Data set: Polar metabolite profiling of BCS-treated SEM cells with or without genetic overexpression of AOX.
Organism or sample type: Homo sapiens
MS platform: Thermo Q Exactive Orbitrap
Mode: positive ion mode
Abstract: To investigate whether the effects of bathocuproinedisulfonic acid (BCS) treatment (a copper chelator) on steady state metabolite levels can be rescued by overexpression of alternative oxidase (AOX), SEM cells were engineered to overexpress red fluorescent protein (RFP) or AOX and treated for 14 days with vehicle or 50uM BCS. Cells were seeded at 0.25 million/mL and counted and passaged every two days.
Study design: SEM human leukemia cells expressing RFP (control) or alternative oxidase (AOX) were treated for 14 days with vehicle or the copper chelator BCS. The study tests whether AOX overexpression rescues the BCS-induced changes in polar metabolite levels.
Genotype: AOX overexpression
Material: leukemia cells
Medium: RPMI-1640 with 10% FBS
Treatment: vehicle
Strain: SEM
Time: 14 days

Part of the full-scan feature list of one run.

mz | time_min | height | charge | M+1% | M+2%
235.007 | 3.67 | 1.4e5 | - | - | -
385.047 | 3.67 | 1.2e5 | - | - | -
247.087 | 3.67 | 8.3e4 | - | - | -
242.283 | 3.67 | 7.5e4 | - | - | -
174.112 | 3.67 | 6.2e4 | - | - | -
212.954 | 3.67 | 5.1e4 | - | - | -
204.086 | 3.67 | 4.5e4 | - | - | -
359.106 | 3.70 | 2.5e5 | - | - | -
168.065 | 3.70 | 1.8e5 | - | - | -
146.117 | 3.70 | 1.4e5 | - | - | -
295.210 | 3.70 | 8.0e4 | - | - | -
87.104 | 3.70 | 6.0e4 | - | - | -
116.070 | 3.70 | 5.9e4 | - | - | -
475.010 | 3.70 | 5.7e4 | - | - | -
509.921 | 3.70 | 4.8e4 | - | - | -
720.583 | 3.70 | 4.5e4 | - | - | -
230.247 | 3.70 | 4.2e4 | - | - | -
283.189 | 3.70 | 4.0e4 | - | - | -
487.003 | 3.72 | 2.2e5 | 1 | 21 | -
111.055 | 3.72 | 1.8e5 | - | - | -
195.076 | 3.72 | 1.6e5 | - | - | -
721.500 | 3.72 | 1.0e5 | - | - | -
150.054 | 3.72 | 1.0e5 | - | - | -
272.112 | 3.72 | 9.8e4 | - | - | -
377.143 | 3.72 | 9.4e4 | - | - | -
442.910 | 3.72 | 7.6e4 | - | - | -
648.457 | 3.72 | 5.8e4 | - | - | -
145.072 | 3.72 | 5.5e4 | - | - | -
403.303 | 3.72 | 5.3e4 | - | - | -
123.116 | 3.72 | 4.4e4 | - | - | -
735.566 | 3.72 | 4.2e4 | - | - | -
334.075 | 3.75 | 6.0e4 | - | - | -
175.144 | 3.75 | 5.2e4 | - | - | -
141.091 | 3.75 | 4.9e4 | - | - | -
365.204 | 3.75 | 4.9e4 | - | - | -
279.092 | 3.75 | 4.6e4 | - | - | -
368.262 | 3.75 | 4.4e4 | - | - | -
199.096 | 3.75 | 4.1e4 | - | - | -
388.251 | 3.77 | 4.4e4 | - | - | -
209.101 | 3.80 | 1.2e5 | - | - | -
118.122 | 3.80 | 9.3e4 | - | - | -
294.053 | 3.80 | 6.7e4 | - | - | -
229.081 | 3.80 | 5.7e4 | - | - | -
611.178 | 3.80 | 4.6e4 | - | - | -
270.060 | 3.82 | 3.6e5 | 1 | 18 | -
171.076 | 3.82 | 9.5e4 | - | - | -
157.071 | 3.82 | 6.4e4 | - | - | -
446.231 | 3.82 | 6.4e4 | - | - | -
276.194 | 3.82 | 5.8e4 | - | - | -
344.225 | 3.82 | 5.0e4 | - | - | -
205.190 | 3.82 | 4.2e4 | - | - | -
143.081 | 3.85 | 1.7e5 | - | - | -
226.074 | 3.85 | 1.6e5 | - | - | -
446.035 | 3.85 | 8.1e4 | - | - | -
304.247 | 3.85 | 6.3e4 | - | - | -
211.071 | 3.85 | 4.5e4 | - | - | -
582.021 | 3.85 | 4.0e4 | - | - | -
450.971 | 3.87 | 8.5e4 | - | - | -
245.193 | 3.87 | 4.8e4 | - | - | -
227.102 | 3.87 | 4.5e4 | - | - | -
196.060 | 3.89 | 5.3e4 | - | - | -
172.169 | 3.89 | 4.5e4 | - | - | -
119.085 | 3.89 | 4.3e4 | - | - | -
132.065 | 3.89 | 3.9e4 | - | - | -
331.145 | 3.92 | 1.1e5 | - | - | -
276.070 | 3.92 | 7.1e4 | - | - | -
183.013 | 3.92 | 6.7e4 | - | - | -
153.065 | 3.92 | 4.4e4 | - | - | -
109.101 | 3.92 | 4.0e4 | - | - | -
186.112 | 3.92 | 3.9e4 | - | - | -
213.086 | 3.94 | 3.2e5 | - | - | -
446.017 | 3.97 | 2.3e5 | - | - | -
181.016 | 3.97 | 1.6e5 | - | - | -
446.026 | 3.97 | 1.4e5 | - | - | -
294.053 | 3.97 | 5.9e4 | - | - | -
201.023 | 3.99 | 3.3e5 | - | - | -
428.949 | 3.99 | 2.4e5 | - | - | -
449.979 | 3.99 | 1.5e5 | - | - | -
155.045 | 3.99 | 1.3e5 | - | - | -
445.924 | 3.99 | 1.3e5 | - | - | -
445.732 | 3.99 | 8.4e4 | - | - | -
722.503 | 3.99 | 7.6e4 | - | - | -
115.050 | 3.99 | 6.1e4 | - | - | -
280.161 | 3.99 | 5.6e4 | - | - | -
90.547 | 3.99 | 5.6e4 | - | - | -
283.078 | 3.99 | 5.5e4 | - | - | -
179.106 | 3.99 | 5.0e4 | - | - | -
256.226 | 3.99 | 4.7e4 | - | - | -
252.996 | 3.99 | 4.6e4 | - | - | -
172.060 | 4.02 | 6.0e5 | 1 | 8 | -
175.082 | 4.02 | 3.5e5 | - | - | -
411.941 | 4.02 | 2.6e5 | - | - | -
136.021 | 4.02 | 2.1e5 | - | - | -
103.050 | 4.02 | 1.0e5 | - | - | -
181.089 | 4.02 | 8.1e4 | - | - | -
446.218 | 4.02 | 7.9e4 | - | - | -
197.128 | 4.02 | 6.8e4 | - | - | -
139.111 | 4.02 | 5.9e4 | - | - | -
294.205 | 4.02 | 3.9e4 | - | - | -
183.076 | 4.02 | 3.9e4 | - | - | -
